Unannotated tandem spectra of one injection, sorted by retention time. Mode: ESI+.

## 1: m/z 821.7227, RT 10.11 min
m/z 819.566 I 100, m/z 817.512 I 89
m/z 817.610 I 78, m/z 819.614 I 70
m/z 818.519 I 68, m/z 592.489 I 62
m/z 184.071 I 47, m/z 313.269 I 45
m/z 104.110 I 43, m/z 817.654 I 42
m/z 818.958 I 42, m/z 287.239 I 41
m/z 652.493 I 41, m/z 772.568 I 41
m/z 819.511 I 40, m/z 348.286 I 39
m/z 593.499 I 39, m/z 818.633 I 38
m/z 279.153 I 38, m/z 386.202 I 38
m/z 688.485 I 36, m/z 133.103 I 36
m/z 314.279 I 36, m/z 409.195 I 36
m/z 623.482 I 36, m/z 266.149 I 35
m/z 819.749 I 35, m/z 575.456 I 34
m/z 585.393 I 34, m/z 585.456 I 34
m/z 803.556 I 34, m/z 818.714 I 34
m/z 343.048 I 33, m/z 377.311 I 33
m/z 511.304 I 33, m/z 703.841 I 33

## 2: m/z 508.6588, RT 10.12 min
m/z 188.105 I 100, m/z 482.826 I 100
m/z 167.094 I 98, m/z 270.334 I 91
m/z 449.372 I 89, m/z 337.264 I 81
m/z 256.274 I 77, m/z 264.124 I 77
m/z 416.659 I 77, m/z 164.068 I 75
m/z 210.112 I 74, m/z 187.113 I 70
m/z 307.899 I 70, m/z 341.303 I 70
m/z 470.265 I 70, m/z 499.339 I 68
m/z 243.287 I 67, m/z 245.842 I 67
m/z 373.722 I 67, m/z 444.316 I 67
m/z 480.050 I 67, m/z 271.319 I 65
m/z 348.657 I 65, m/z 478.159 I 65
m/z 256.296 I 63, m/z 284.289 I 63
m/z 350.071 I 63, m/z 505.543 I 63
m/z 506.581 I 63

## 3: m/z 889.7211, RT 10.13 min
m/z 821.594 I 100, m/z 822.598 I 52
m/z 823.606 I 13, m/z 184.073 I 11
m/z 226.948 I 8, m/z 824.609 I 5
m/z 886.427 I 5, m/z 869.460 I 5
m/z 567.440 I 4, m/z 268.941 I 4
m/z 857.494 I 4, m/z 807.927 I 4
m/z 570.430 I 3, m/z 610.310 I 3
m/z 886.668 I 3, m/z 196.964 I 3
m/z 887.558 I 3, m/z 820.041 I 3
m/z 886.478 I 3, m/z 193.162 I 3
m/z 228.200 I 3, m/z 814.893 I 3
m/z 888.066 I 3, m/z 419.217 I 3
m/z 823.783 I 3, m/z 831.465 I 3
m/z 885.325 I 3, m/z 345.206 I 3
m/z 823.715 I 3, m/z 279.152 I 3
m/z 788.610 I 3, m/z 323.166 I 3
m/z 522.588 I 3, m/z 802.540 I 3
m/z 291.235 I 3, m/z 799.448 I 3

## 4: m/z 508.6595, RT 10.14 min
m/z 188.102 I 100, m/z 377.663 I 90
m/z 276.155 I 86, m/z 284.232 I 86
m/z 262.909 I 84, m/z 232.127 I 82
m/z 256.292 I 82, m/z 202.761 I 81
m/z 242.834 I 79, m/z 489.802 I 79
m/z 336.252 I 77, m/z 257.306 I 75
m/z 451.787 I 75, m/z 505.358 I 75
m/z 466.337 I 74, m/z 471.702 I 74
m/z 502.995 I 74, m/z 481.268 I 72
m/z 242.282 I 70, m/z 500.348 I 70
m/z 499.334 I 68, m/z 393.726 I 67
m/z 505.466 I 67, m/z 210.114 I 65
m/z 226.954 I 65, m/z 464.500 I 65
m/z 482.275 I 65, m/z 506.431 I 65
m/z 439.367 I 63, m/z 467.345 I 63
m/z 301.200 I 61, m/z 506.505 I 61

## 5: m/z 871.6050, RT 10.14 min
m/z 869.463 I 100, m/z 767.362 I 64
m/z 768.363 I 27, m/z 655.271 I 25
m/z 867.638 I 19, m/z 583.252 I 19
m/z 401.044 I 14, m/z 270.987 I 11
m/z 769.370 I 11, m/z 852.448 I 9
m/z 868.631 I 9, m/z 329.025 I 9
m/z 584.255 I 9, m/z 656.278 I 9
m/z 697.313 I 9, m/z 585.264 I 7
m/z 286.983 I 7, m/z 511.125 I 6
m/z 226.950 I 6, m/z 599.205 I 6
m/z 851.450 I 6, m/z 698.324 I 6
m/z 755.365 I 5, m/z 629.247 I 5
m/z 217.093 I 5, m/z 613.236 I 5
m/z 443.096 I 5, m/z 739.331 I 5
m/z 669.272 I 5, m/z 855.516 I 5
m/z 869.653 I 4, m/z 624.927 I 4
m/z 483.315 I 4, m/z 657.279 I 4
m/z 394.769 I 4, m/z 170.109 I 4

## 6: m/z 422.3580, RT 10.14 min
m/z 218.103 I 100, m/z 419.280 I 77
m/z 151.153 I 47, m/z 399.349 I 45
m/z 325.227 I 41, m/z 331.221 I 40
m/z 154.167 I 38, m/z 149.020 I 36
m/z 193.810 I 36, m/z 172.116 I 35
m/z 322.684 I 35, m/z 363.252 I 35
m/z 159.992 I 34, m/z 419.778 I 34
m/z 198.074 I 34, m/z 326.131 I 34
m/z 228.263 I 33, m/z 319.272 I 33
m/z 390.236 I 33, m/z 419.315 I 33
m/z 416.220 I 32, m/z 133.048 I 31
m/z 362.153 I 31, m/z 394.295 I 31
m/z 226.951 I 29, m/z 420.274 I 29
m/z 216.925 I 24

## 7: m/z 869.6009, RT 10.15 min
m/z 866.622 I 100, m/z 865.622 I 89
m/z 767.361 I 81, m/z 583.253 I 39
m/z 768.364 I 31, m/z 867.626 I 30
m/z 655.273 I 24, m/z 656.271 I 18
m/z 769.371 I 15, m/z 286.980 I 15
m/z 851.451 I 12, m/z 867.429 I 8
m/z 270.988 I 8, m/z 515.114 I 8
m/z 866.538 I 8, m/z 865.520 I 7
m/z 866.499 I 7, m/z 387.026 I 7
m/z 585.252 I 7, m/z 627.245 I 7
m/z 657.269 I 7, m/z 770.363 I 6
m/z 755.372 I 6, m/z 683.314 I 6
m/z 867.009 I 6, m/z 599.208 I 6
m/z 784.339 I 6, m/z 226.953 I 6
m/z 471.131 I 6, m/z 669.286 I 5
m/z 831.471 I 5, m/z 365.242 I 5
m/z 530.174 I 5, m/z 584.254 I 5
m/z 774.443 I 5, m/z 800.496 I 5

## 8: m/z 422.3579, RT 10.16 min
m/z 419.287 I 100, m/z 325.126 I 80
m/z 282.109 I 77, m/z 301.131 I 77
m/z 258.326 I 72, m/z 228.140 I 68
m/z 286.993 I 67, m/z 403.803 I 63
m/z 420.342 I 61, m/z 218.106 I 60
m/z 196.133 I 56, m/z 420.302 I 56
m/z 288.921 I 51, m/z 362.843 I 51
m/z 172.111 I 49, m/z 311.007 I 49
m/z 318.246 I 49, m/z 312.159 I 47

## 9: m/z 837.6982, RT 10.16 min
m/z 583.251 I 100, m/z 833.596 I 74
m/z 584.262 I 65, m/z 835.587 I 58
m/z 327.124 I 53, m/z 566.889 I 50
m/z 184.070 I 47, m/z 585.248 I 47
m/z 816.476 I 39, m/z 834.598 I 39
m/z 350.204 I 38, m/z 177.000 I 37
m/z 226.952 I 37, m/z 559.360 I 37
m/z 574.391 I 37, m/z 702.862 I 36
m/z 227.980 I 35, m/z 834.487 I 35
m/z 139.047 I 34, m/z 270.982 I 34
m/z 417.305 I 34, m/z 579.261 I 34
m/z 601.309 I 34, m/z 174.947 I 33
m/z 236.149 I 33, m/z 581.396 I 33
m/z 603.522 I 33, m/z 158.970 I 33
m/z 294.931 I 33, m/z 430.298 I 33
m/z 655.562 I 33, m/z 765.507 I 32
m/z 337.267 I 31, m/z 766.584 I 31
m/z 184.093 I 31, m/z 425.215 I 31

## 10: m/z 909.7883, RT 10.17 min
m/z 522.590 I 100, m/z 777.576 I 73
m/z 226.950 I 52, m/z 839.495 I 52
m/z 907.068 I 49, m/z 485.120 I 45
m/z 487.110 I 43, m/z 907.470 I 37
m/z 702.863 I 36, m/z 182.157 I 32
m/z 907.669 I 32, m/z 429.225 I 31
m/z 566.308 I 30, m/z 907.557 I 30
m/z 443.092 I 28, m/z 875.584 I 28
m/z 146.979 I 27, m/z 283.220 I 27
m/z 312.929 I 27, m/z 367.176 I 27
m/z 599.393 I 26, m/z 698.440 I 26
m/z 905.684 I 26, m/z 97.032 I 25
m/z 459.155 I 25, m/z 603.473 I 25
m/z 611.403 I 25, m/z 133.084 I 24
m/z 571.020 I 24, m/z 551.444 I 24
m/z 598.478 I 24, m/z 703.878 I 24
m/z 906.942 I 24, m/z 410.460 I 23
m/z 489.116 I 23, m/z 627.183 I 23

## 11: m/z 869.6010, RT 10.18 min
m/z 767.362 I 100, m/z 768.364 I 52
m/z 583.250 I 33, m/z 655.269 I 31
m/z 769.364 I 29, m/z 865.619 I 27
m/z 495.300 I 25, m/z 584.254 I 23
m/z 866.625 I 22, m/z 656.280 I 19
m/z 851.454 I 18, m/z 867.628 I 12
m/z 286.979 I 12, m/z 270.986 I 11
m/z 515.119 I 10, m/z 496.303 I 10
m/z 852.468 I 9, m/z 697.318 I 9
m/z 287.989 I 8, m/z 539.314 I 8
m/z 755.359 I 8, m/z 393.304 I 7
m/z 481.549 I 7, m/z 585.239 I 7
m/z 168.951 I 7, m/z 628.261 I 7
m/z 184.070 I 7, m/z 226.949 I 7
m/z 613.221 I 7, m/z 480.549 I 6
m/z 867.495 I 6, m/z 585.185 I 6
m/z 252.976 I 6, m/z 511.117 I 6
m/z 866.433 I 6, m/z 394.298 I 6

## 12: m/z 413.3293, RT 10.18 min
m/z 410.475 I 100, m/z 301.139 I 95
m/z 411.476 I 42, m/z 371.156 I 41
m/z 278.934 I 40, m/z 250.135 I 34
m/z 151.112 I 31, m/z 193.119 I 31
m/z 117.942 I 30, m/z 239.236 I 30
m/z 365.886 I 30, m/z 154.996 I 29
m/z 246.101 I 29, m/z 359.335 I 29
m/z 411.306 I 29, m/z 189.018 I 28
m/z 382.093 I 28, m/z 310.134 I 27
m/z 302.147 I 26, m/z 223.232 I 26
m/z 293.222 I 25, m/z 372.342 I 25
m/z 411.341 I 25, m/z 346.717 I 24
m/z 227.140 I 24, m/z 411.116 I 18

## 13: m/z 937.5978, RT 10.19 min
m/z 466.534 I 100, m/z 345.020 I 68
m/z 467.538 I 62, m/z 891.443 I 24
m/z 767.357 I 24, m/z 413.262 I 23
m/z 892.443 I 23, m/z 768.364 I 20
m/z 403.029 I 17, m/z 385.011 I 13
m/z 595.378 I 13, m/z 865.619 I 13
m/z 933.620 I 12, m/z 852.466 I 12
m/z 653.278 I 11, m/z 613.227 I 11
m/z 404.048 I 11, m/z 468.541 I 11
m/z 173.125 I 10, m/z 225.112 I 10
m/z 292.972 I 10, m/z 313.270 I 10
m/z 525.822 I 10, m/z 584.278 I 10
m/z 226.948 I 10, m/z 893.480 I 10
m/z 739.487 I 9, m/z 893.432 I 9
m/z 347.009 I 9, m/z 547.355 I 9
m/z 760.499 I 9, m/z 175.115 I 9
m/z 215.073 I 9, m/z 253.251 I 9
m/z 468.364 I 9, m/z 778.615 I 8

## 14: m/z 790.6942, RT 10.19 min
m/z 788.567 I 100, m/z 184.074 I 67
m/z 456.362 I 26, m/z 787.548 I 25
m/z 664.479 I 24, m/z 772.556 I 24
m/z 460.397 I 23, m/z 226.955 I 22
m/z 787.050 I 22, m/z 787.604 I 22
m/z 705.527 I 22, m/z 236.145 I 21
m/z 758.596 I 21, m/z 701.497 I 20
m/z 309.242 I 20, m/z 756.528 I 19
m/z 107.102 I 19, m/z 666.492 I 19
m/z 774.601 I 18, m/z 776.586 I 18
m/z 467.357 I 18, m/z 539.289 I 18
m/z 786.602 I 18, m/z 474.331 I 17
m/z 665.496 I 16, m/z 775.590 I 16
m/z 505.374 I 16, m/z 541.389 I 16
m/z 314.281 I 16, m/z 495.306 I 16
m/z 105.110 I 16, m/z 616.448 I 15
m/z 237.114 I 15, m/z 538.287 I 15
m/z 546.322 I 15, m/z 657.384 I 15

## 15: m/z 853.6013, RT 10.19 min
m/z 851.459 I 100, m/z 583.252 I 68
m/z 853.607 I 67, m/z 467.532 I 36
m/z 466.533 I 33, m/z 851.612 I 29
m/z 184.075 I 25, m/z 226.949 I 25
m/z 815.481 I 23, m/z 589.472 I 22
m/z 595.220 I 20, m/z 851.689 I 18
m/z 597.234 I 17, m/z 329.020 I 16
m/z 585.288 I 15, m/z 217.132 I 15
m/z 495.296 I 14, m/z 651.372 I 14
m/z 782.514 I 14, m/z 605.475 I 13
m/z 587.458 I 13, m/z 101.994 I 13
m/z 585.246 I 13, m/z 340.157 I 12
m/z 850.568 I 12, m/z 736.617 I 12
m/z 347.255 I 12, m/z 614.389 I 12
m/z 704.465 I 12, m/z 719.832 I 12
m/z 851.561 I 11, m/z 308.888 I 11
m/z 584.262 I 11, m/z 586.256 I 11
m/z 722.119 I 11, m/z 804.477 I 11

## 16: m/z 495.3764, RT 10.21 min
m/z 226.952 I 100, m/z 493.557 I 64
m/z 242.284 I 47, m/z 414.261 I 45
m/z 270.314 I 41, m/z 492.550 I 37

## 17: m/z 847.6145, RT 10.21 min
m/z 587.464 I 100, m/z 813.478 I 88
m/z 777.570 I 79, m/z 778.573 I 56
m/z 588.465 I 43, m/z 829.474 I 34
m/z 814.485 I 31, m/z 349.234 I 29
m/z 353.271 I 22, m/z 603.458 I 21
m/z 815.482 I 20, m/z 589.469 I 18
m/z 830.477 I 18, m/z 583.253 I 17
m/z 715.365 I 17, m/z 604.469 I 15
m/z 779.578 I 14, m/z 314.274 I 14
m/z 335.258 I 13, m/z 831.466 I 12
m/z 365.230 I 11, m/z 561.269 I 10
m/z 508.544 I 9, m/z 226.950 I 9
m/z 845.560 I 9, m/z 781.507 I 9
m/z 575.264 I 9, m/z 847.607 I 8
m/z 507.367 I 8, m/z 584.261 I 7
m/z 803.497 I 7, m/z 844.645 I 7
m/z 479.337 I 7, m/z 595.210 I 7
m/z 635.411 I 7, m/z 313.276 I 7

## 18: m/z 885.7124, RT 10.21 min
m/z 495.300 I 100, m/z 413.265 I 37
m/z 496.302 I 31, m/z 494.566 I 18
m/z 414.270 I 10, m/z 495.570 I 7
m/z 497.311 I 7, m/z 184.072 I 5
m/z 226.954 I 4, m/z 883.600 I 3
m/z 821.604 I 3, m/z 498.322 I 3
m/z 410.475 I 3, m/z 499.344 I 3
m/z 871.499 I 3, m/z 763.493 I 3
m/z 881.631 I 3, m/z 301.140 I 3
m/z 302.147 I 3, m/z 882.577 I 3
m/z 783.333 I 3, m/z 492.154 I 3
m/z 473.291 I 3, m/z 191.017 I 2
m/z 495.098 I 2, m/z 513.304 I 2
m/z 498.549 I 2, m/z 259.047 I 2
m/z 467.542 I 2, m/z 277.112 I 2
m/z 474.387 I 2, m/z 686.431 I 2
m/z 784.352 I 2, m/z 354.130 I 2
m/z 414.324 I 2, m/z 535.802 I 2

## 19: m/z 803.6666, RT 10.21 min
m/z 413.266 I 100, m/z 414.268 I 40
m/z 301.141 I 12, m/z 325.235 I 7
m/z 733.544 I 6, m/z 563.463 I 5
m/z 467.536 I 5, m/z 430.921 I 5
m/z 314.275 I 4, m/z 313.277 I 4
m/z 786.474 I 4, m/z 801.577 I 4
m/z 801.644 I 4, m/z 411.476 I 3
m/z 184.074 I 3, m/z 149.135 I 3
m/z 402.861 I 3, m/z 415.277 I 3
m/z 349.195 I 3, m/z 465.346 I 3
m/z 769.989 I 3, m/z 286.081 I 3
m/z 155.118 I 3, m/z 339.175 I 3
m/z 141.124 I 3, m/z 179.109 I 3
m/z 202.983 I 3, m/z 185.085 I 3
m/z 302.152 I 3, m/z 475.380 I 3
m/z 797.691 I 3, m/z 191.078 I 2
m/z 431.272 I 2, m/z 261.046 I 2
m/z 391.768 I 2, m/z 454.291 I 2

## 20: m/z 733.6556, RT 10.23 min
m/z 731.475 I 100, m/z 419.283 I 91
m/z 731.541 I 63, m/z 575.433 I 62
m/z 646.472 I 62, m/z 730.570 I 58
m/z 420.295 I 56, m/z 474.398 I 52
m/z 137.132 I 51, m/z 182.047 I 51
m/z 477.369 I 51, m/z 192.155 I 50
m/z 267.105 I 50, m/z 210.938 I 49
m/z 627.998 I 48, m/z 716.115 I 48

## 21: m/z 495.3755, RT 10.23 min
m/z 360.322 I 100, m/z 493.461 I 77
m/z 226.950 I 65, m/z 493.364 I 61
m/z 158.963 I 56, m/z 492.551 I 48
m/z 242.284 I 47, m/z 493.563 I 45
m/z 361.335 I 41, m/z 271.327 I 39
m/z 464.330 I 37, m/z 349.748 I 35
m/z 284.296 I 35, m/z 288.952 I 35
m/z 445.660 I 33, m/z 270.315 I 31
m/z 292.923 I 31, m/z 452.914 I 31
m/z 256.268 I 30, m/z 326.348 I 30
m/z 330.926 I 29, m/z 492.653 I 29
m/z 493.264 I 29, m/z 210.118 I 28
m/z 272.330 I 28, m/z 457.316 I 28
m/z 493.350 I 28, m/z 162.084 I 28
m/z 363.143 I 28, m/z 431.166 I 28
m/z 492.419 I 28, m/z 121.098 I 27
m/z 294.937 I 26, m/z 106.967 I 26
m/z 470.335 I 26, m/z 492.062 I 26

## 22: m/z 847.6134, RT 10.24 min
m/z 587.464 I 100, m/z 813.476 I 89
m/z 814.478 I 69, m/z 588.466 I 57
m/z 815.496 I 38, m/z 829.470 I 33
m/z 777.569 I 30, m/z 349.235 I 25
m/z 603.460 I 21, m/z 579.279 I 18
m/z 778.565 I 17, m/z 226.952 I 17
m/z 353.272 I 16, m/z 583.250 I 16
m/z 589.463 I 15, m/z 508.541 I 14
m/z 831.478 I 14, m/z 779.572 I 13
m/z 313.274 I 13, m/z 347.212 I 12
m/z 354.276 I 12, m/z 844.509 I 11
m/z 508.367 I 11, m/z 341.051 I 11
m/z 584.249 I 11, m/z 604.459 I 11
m/z 826.578 I 11, m/z 830.472 I 10
m/z 86.100 I 10, m/z 715.366 I 10
m/z 277.827 I 10, m/z 82.934 I 9
m/z 282.030 I 9, m/z 844.645 I 9
m/z 291.192 I 9, m/z 595.217 I 9

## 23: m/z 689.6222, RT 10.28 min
m/z 686.437 I 100, m/z 686.594 I 90
m/z 687.435 I 79, m/z 414.305 I 74
m/z 308.258 I 72, m/z 685.438 I 65
m/z 467.375 I 61, m/z 621.426 I 57
m/z 687.599 I 54, m/z 668.583 I 53
m/z 653.589 I 51, m/z 652.501 I 50
m/z 686.499 I 50, m/z 413.309 I 49
m/z 634.476 I 49, m/z 579.435 I 45
m/z 435.284 I 43, m/z 687.507 I 43
m/z 106.055 I 42, m/z 395.286 I 41
m/z 669.585 I 41, m/z 411.356 I 40
m/z 562.490 I 39, m/z 684.211 I 39
m/z 625.465 I 38, m/z 686.954 I 37
m/z 444.984 I 37, m/z 351.285 I 36
m/z 455.187 I 36, m/z 687.331 I 36
m/z 162.114 I 35, m/z 307.191 I 35
m/z 309.261 I 35, m/z 643.419 I 35
m/z 657.554 I 35, m/z 687.102 I 35

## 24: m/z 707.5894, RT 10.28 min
m/z 435.280 I 100, m/z 549.315 I 96
m/z 451.280 I 75, m/z 452.274 I 46
m/z 436.283 I 39, m/z 550.320 I 34
m/z 531.294 I 26, m/z 417.265 I 20
m/z 494.571 I 19, m/z 462.279 I 19
m/z 433.262 I 17, m/z 341.340 I 16
m/z 554.341 I 16, m/z 593.461 I 16
m/z 551.311 I 16, m/z 437.186 I 15
m/z 705.485 I 15, m/z 348.248 I 15
m/z 367.151 I 15, m/z 690.463 I 14
m/z 128.032 I 13, m/z 487.306 I 13
m/z 534.536 I 13, m/z 265.958 I 13
m/z 267.091 I 13, m/z 479.354 I 13
m/z 445.282 I 13, m/z 133.085 I 12
m/z 139.036 I 12, m/z 139.110 I 12
m/z 255.059 I 12, m/z 405.266 I 12
m/z 420.266 I 12, m/z 531.876 I 12
m/z 548.296 I 12, m/z 188.067 I 12

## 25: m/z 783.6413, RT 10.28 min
m/z 781.509 I 100, m/z 651.369 I 62
m/z 652.372 I 44, m/z 301.091 I 26
m/z 569.330 I 23, m/z 495.288 I 22
m/z 451.369 I 21, m/z 544.393 I 19
m/z 781.588 I 19, m/z 385.177 I 18
m/z 766.530 I 17, m/z 567.305 I 17
m/z 779.577 I 17, m/z 397.148 I 16
m/z 360.109 I 15, m/z 684.495 I 15
m/z 357.151 I 14, m/z 714.466 I 14
m/z 764.489 I 14, m/z 568.318 I 14
m/z 527.285 I 13, m/z 597.364 I 13
m/z 765.515 I 13, m/z 570.332 I 13
m/z 497.304 I 12, m/z 653.389 I 12
m/z 184.072 I 12, m/z 313.265 I 11
m/z 656.468 I 11, m/z 315.102 I 11
m/z 685.511 I 11, m/z 457.206 I 11
m/z 583.339 I 11, m/z 201.039 I 10
m/z 511.266 I 10, m/z 541.285 I 10

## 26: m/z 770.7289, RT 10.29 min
m/z 768.596 I 100, m/z 685.500 I 35
m/z 750.584 I 35, m/z 766.578 I 34
m/z 226.951 I 32, m/z 669.507 I 31
m/z 668.510 I 29, m/z 475.378 I 29
m/z 514.373 I 27, m/z 683.484 I 25
m/z 237.151 I 22, m/z 260.149 I 22
m/z 528.392 I 22, m/z 380.317 I 21
m/z 640.474 I 21, m/z 749.566 I 21
m/z 236.148 I 20, m/z 430.915 I 20
m/z 751.604 I 19, m/z 767.577 I 19
m/z 184.073 I 18, m/z 332.175 I 16
m/z 498.309 I 16, m/z 556.414 I 16
m/z 642.482 I 16, m/z 748.564 I 16
m/z 274.170 I 15, m/z 638.480 I 15
m/z 735.599 I 15, m/z 752.600 I 15
m/z 686.499 I 15, m/z 733.573 I 15
m/z 500.397 I 14, m/z 571.435 I 14
m/z 598.459 I 14, m/z 375.000 I 13

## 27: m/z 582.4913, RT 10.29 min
m/z 564.458 I 100, m/z 580.534 I 83
m/z 243.176 I 79, m/z 153.122 I 76
m/z 517.478 I 76, m/z 282.263 I 72
m/z 316.378 I 72, m/z 126.091 I 71
m/z 579.506 I 68, m/z 160.081 I 67
m/z 503.233 I 65, m/z 314.261 I 62
m/z 331.251 I 62, m/z 359.761 I 61
m/z 516.465 I 61, m/z 444.875 I 60
m/z 532.863 I 60, m/z 562.315 I 60
m/z 580.623 I 60, m/z 516.799 I 58
m/z 326.305 I 57, m/z 487.328 I 57
m/z 503.363 I 57, m/z 545.509 I 57
m/z 565.447 I 57, m/z 579.414 I 57
m/z 580.587 I 57, m/z 249.110 I 56
m/z 362.162 I 56, m/z 376.319 I 56
m/z 548.352 I 56, m/z 283.281 I 54
m/z 242.932 I 53, m/z 252.122 I 53
m/z 312.265 I 53, m/z 447.902 I 53

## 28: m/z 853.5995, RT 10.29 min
m/z 853.597 I 100, m/z 851.453 I 92
m/z 583.254 I 41, m/z 597.226 I 21
m/z 584.258 I 19, m/z 851.582 I 13
m/z 184.071 I 13, m/z 397.166 I 10
m/z 535.323 I 9, m/z 279.180 I 8
m/z 347.223 I 8, m/z 556.818 I 8
m/z 388.133 I 8, m/z 580.441 I 8
m/z 226.955 I 8, m/z 473.329 I 8
m/z 703.942 I 8, m/z 184.885 I 8
m/z 222.083 I 8, m/z 723.504 I 8
m/z 603.455 I 7, m/z 786.635 I 7
m/z 329.252 I 7, m/z 104.992 I 7
m/z 793.426 I 7, m/z 132.109 I 7
m/z 272.146 I 7, m/z 467.529 I 7
m/z 737.633 I 7, m/z 391.016 I 7
m/z 494.262 I 7, m/z 599.439 I 7
m/z 805.493 I 7, m/z 367.246 I 7
m/z 576.932 I 7, m/z 764.576 I 7

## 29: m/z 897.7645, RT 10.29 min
m/z 739.331 I 100, m/z 895.487 I 57
m/z 527.269 I 48, m/z 894.598 I 46
m/z 526.639 I 46, m/z 894.691 I 46
m/z 895.541 I 45, m/z 332.128 I 43
m/z 583.255 I 43, m/z 895.647 I 39
m/z 184.075 I 38, m/z 153.067 I 37
m/z 212.075 I 37, m/z 499.393 I 35
m/z 895.557 I 35, m/z 613.359 I 35
m/z 722.504 I 35, m/z 837.313 I 35
m/z 98.030 I 33, m/z 158.983 I 33
m/z 224.199 I 33, m/z 283.267 I 33
m/z 387.177 I 33, m/z 473.325 I 33
m/z 236.088 I 32, m/z 270.999 I 32
m/z 442.222 I 32, m/z 509.403 I 32
m/z 566.887 I 32, m/z 638.382 I 32
m/z 851.465 I 32, m/z 877.523 I 32
m/z 893.607 I 32, m/z 287.985 I 31
m/z 315.173 I 31, m/z 508.581 I 31

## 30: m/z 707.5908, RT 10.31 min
m/z 705.501 I 100, m/z 549.313 I 84
m/z 435.285 I 46, m/z 451.279 I 45
m/z 550.320 I 39, m/z 265.164 I 28
m/z 705.394 I 28, m/z 147.117 I 23
m/z 466.528 I 21, m/z 451.232 I 20
m/z 441.411 I 19, m/z 211.042 I 19
m/z 173.128 I 18, m/z 470.300 I 18
m/z 395.285 I 18, m/z 561.459 I 18
m/z 207.026 I 17, m/z 241.120 I 17
m/z 337.181 I 17, m/z 365.247 I 17
m/z 458.406 I 17, m/z 604.624 I 17
m/z 135.117 I 16, m/z 367.238 I 16
m/z 200.973 I 16, m/z 319.906 I 16
m/z 321.870 I 16, m/z 416.339 I 16
m/z 505.322 I 16, m/z 624.477 I 16
m/z 652.506 I 16, m/z 686.775 I 16
m/z 687.437 I 16, m/z 705.591 I 16
m/z 411.339 I 16, m/z 658.568 I 16

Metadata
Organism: Cyanobacteria
MS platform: maXis
Preparation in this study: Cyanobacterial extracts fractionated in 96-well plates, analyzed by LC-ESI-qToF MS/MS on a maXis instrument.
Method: LC-ESI-qToF MS/MS, maXis
Study: Cyanobacteria
Repository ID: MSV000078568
